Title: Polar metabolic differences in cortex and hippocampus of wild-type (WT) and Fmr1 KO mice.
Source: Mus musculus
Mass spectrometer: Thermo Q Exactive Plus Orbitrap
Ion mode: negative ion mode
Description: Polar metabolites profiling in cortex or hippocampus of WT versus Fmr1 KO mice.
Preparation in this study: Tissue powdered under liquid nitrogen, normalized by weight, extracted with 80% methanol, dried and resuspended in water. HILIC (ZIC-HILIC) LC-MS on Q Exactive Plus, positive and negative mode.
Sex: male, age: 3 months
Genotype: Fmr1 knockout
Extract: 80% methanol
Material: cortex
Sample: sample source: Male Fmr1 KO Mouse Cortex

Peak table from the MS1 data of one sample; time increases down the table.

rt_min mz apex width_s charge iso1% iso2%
10.22 155.045 8.5e4 32 - - -
10.22 423.022 8.4e4 18 - - -
10.22 162.957 7.4e4 120 - - -
10.22 504.096 5.6e4 13 - - -
10.22 400.994 5.4e4 17 - - -
10.22 303.055 4.5e4 21 - - -
10.22 317.285 3.2e4 30 - - -
10.23 289.116 1.1e5 15 - - -
10.23 285.057 1.1e5 26 - - -
10.23 285.060 9.4e4 20 - - -
10.23 306.908 5.6e4 36 - - -
10.25 742.070 2.9e5 21 1 31 -
10.25 460.028 2.1e5 18 - - -
10.25 80.964 9.5e4 57 - - -
10.25 325.072 8.9e4 14 - - -
10.25 306.091 6.9e4 25 - - -
10.25 262.963 6.0e4 28 - - -
10.25 537.073 5.7e4 15 - - -
10.25 105.018 5.3e4 17 - - -
10.25 88.987 4.4e4 9 - - -
10.25 164.115 4.1e4 7 - - -
10.25 220.178 3.5e4 4 - - -
10.25 226.035 1.8e5 26 - - -
10.25 519.995 7.0e4 13 - - -
10.25 406.183 5.1e4 18 - - -
10.27 107.035 3.2e5 10 - - -
10.27 282.085 2.1e5 17 1 15 -
10.27 132.056 1.8e5 10 - - -
10.27 384.033 1.7e5 19 - - -
10.27 615.260 1.6e5 28 - - -
10.27 393.008 1.4e5 17 1 22 -
10.27 620.021 1.4e5 17 - - -
10.27 185.988 1.2e5 27 - - -
10.27 241.083 1.1e5 27 - - -
10.27 121.051 9.4e4 9 - - -
10.27 643.291 8.1e4 30 - - -
10.27 133.051 5.3e4 6 - - -
10.27 147.048 4.4e4 24 - - -
10.27 482.054 4.1e4 17 - - -
10.27 206.163 3.3e4 6 - - -
